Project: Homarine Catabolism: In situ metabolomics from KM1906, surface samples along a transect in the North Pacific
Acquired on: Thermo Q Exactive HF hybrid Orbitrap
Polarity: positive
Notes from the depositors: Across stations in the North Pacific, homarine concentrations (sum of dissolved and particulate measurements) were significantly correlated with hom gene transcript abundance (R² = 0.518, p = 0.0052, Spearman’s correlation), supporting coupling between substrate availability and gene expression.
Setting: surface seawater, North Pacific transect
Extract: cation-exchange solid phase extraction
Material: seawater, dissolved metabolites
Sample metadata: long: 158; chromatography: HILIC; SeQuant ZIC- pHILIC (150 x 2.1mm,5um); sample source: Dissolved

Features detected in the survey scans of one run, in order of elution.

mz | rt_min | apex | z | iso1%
201.087 | 10.76 | 2.0e4 | - | -
166.050 | 10.76 | 2.0e4 | - | -
71.050 | 10.76 | 1.8e4 | - | -
94.042 | 10.78 | 4.3e4 | - | -
93.045 | 10.78 | 2.9e4 | - | -
129.077 | 10.78 | 2.2e4 | - | -
477.869 | 10.78 | 1.8e4 | - | -
232.061 | 10.78 | 1.7e4 | - | -
179.056 | 10.79 | 1.1e5 | - | -
183.102 | 10.79 | 1.9e4 | - | -
257.056 | 10.79 | 1.6e4 | - | -
201.038 | 10.81 | 3.3e4 | - | -
630.848 | 10.81 | 1.7e4 | - | -
84.058 | 10.82 | 4.5e4 | - | -
480.862 | 10.82 | 1.8e4 | - | -
220.118 | 10.84 | 3.5e4 | - | -
131.082 | 10.84 | 2.6e4 | - | -
194.056 | 10.84 | 2.5e4 | - | -
213.074 | 10.86 | 2.9e4 | - | -
117.055 | 10.86 | 2.6e4 | - | -
212.040 | 10.86 | 1.7e4 | - | -
134.019 | 10.87 | 4.7e4 | - | -
195.049 | 10.87 | 2.1e4 | - | -
479.865 | 10.87 | 2.1e4 | - | -
398.913 | 10.87 | 2.0e4 | - | -
554.868 | 10.87 | 1.6e4 | - | -
242.045 | 10.89 | 3.6e4 | - | -
158.071 | 10.89 | 3.3e4 | - | -
178.058 | 10.89 | 2.9e4 | - | -
356.279 | 10.89 | 2.5e4 | - | -
316.188 | 10.90 | 4.0e4 | - | -
77.039 | 10.90 | 3.1e4 | - | -
227.254 | 10.90 | 2.4e4 | - | -
170.154 | 10.90 | 2.3e4 | - | -
68.050 | 10.90 | 1.8e4 | - | -
340.348 | 10.90 | 1.7e4 | - | -
343.054 | 10.92 | 4.8e4 | - | -
402.885 | 10.92 | 3.2e4 | - | -
144.102 | 10.92 | 2.0e4 | - | -
204.123 | 10.92 | 1.9e4 | - | -
87.064 | 10.92 | 1.6e4 | - | -
171.051 | 10.93 | 7.7e4 | - | -
216.097 | 10.93 | 4.1e4 | - | -
225.087 | 10.93 | 3.2e4 | - | -
107.967 | 10.93 | 3.1e4 | - | -
196.061 | 10.93 | 2.8e4 | - | -
332.985 | 10.93 | 2.5e4 | - | -
186.185 | 10.93 | 2.0e4 | - | -
113.060 | 10.93 | 1.9e4 | - | -
243.002 | 10.93 | 1.9e4 | - | -
234.040 | 10.95 | 6.5e4 | - | -
556.842 | 10.95 | 4.0e4 | - | -
177.030 | 10.95 | 4.0e4 | - | -
574.853 | 10.95 | 2.6e4 | - | -
473.897 | 10.95 | 2.5e4 | - | -
234.134 | 10.95 | 2.4e4 | - | -
133.083 | 10.95 | 2.3e4 | - | -
378.905 | 10.95 | 2.2e4 | - | -
476.891 | 10.95 | 2.0e4 | - | -
153.077 | 10.95 | 1.6e4 | - | -
294.952 | 10.96 | 1.1e5 | - | -
96.056 | 10.96 | 7.5e4 | - | -
85.051 | 10.96 | 7.3e4 | - | -
111.056 | 10.96 | 6.6e4 | - | -
134.100 | 10.96 | 4.8e4 | - | -
106.065 | 10.96 | 3.3e4 | - | -
107.061 | 10.96 | 3.3e4 | - | -
315.301 | 10.96 | 2.8e4 | - | -
269.105 | 10.96 | 2.7e4 | - | -
460.854 | 10.96 | 2.4e4 | - | -
420.332 | 10.96 | 2.1e4 | - | -
146.092 | 10.96 | 1.9e4 | - | -
240.086 | 10.96 | 1.9e4 | - | -
314.147 | 10.96 | 1.8e4 | - | -
136.062 | 10.98 | 2.3e4 | - | -
211.052 | 10.98 | 2.2e4 | - | -
73.040 | 10.98 | 2.1e4 | - | -
141.955 | 10.98 | 2.1e4 | - | -
120.081 | 10.98 | 1.7e4 | - | -
140.143 | 10.98 | 1.7e4 | - | -
164.107 | 10.98 | 1.6e4 | - | -
233.056 | 10.99 | 3.7e4 | - | -
244.060 | 10.99 | 3.7e4 | - | -
261.144 | 10.99 | 1.7e4 | - | -
109.065 | 10.99 | 1.6e4 | - | -
478.865 | 11.01 | 7.6e4 | - | -
187.071 | 11.01 | 5.3e4 | - | -
120.056 | 11.01 | 5.0e4 | - | -
69.045 | 11.01 | 3.4e4 | - | -
243.109 | 11.01 | 3.4e4 | - | -
242.115 | 11.01 | 3.2e4 | - | -
398.913 | 11.01 | 2.6e4 | - | -
113.046 | 11.01 | 2.4e4 | - | -
154.086 | 11.01 | 1.6e4 | - | -
304.122 | 11.02 | 4.9e4 | - | -
315.920 | 11.02 | 2.1e4 | - | -
422.869 | 11.02 | 1.9e4 | - | -
159.065 | 11.02 | 1.9e4 | - | -
108.056 | 11.02 | 1.8e4 | - | -
272.143 | 11.02 | 1.6e4 | - | -
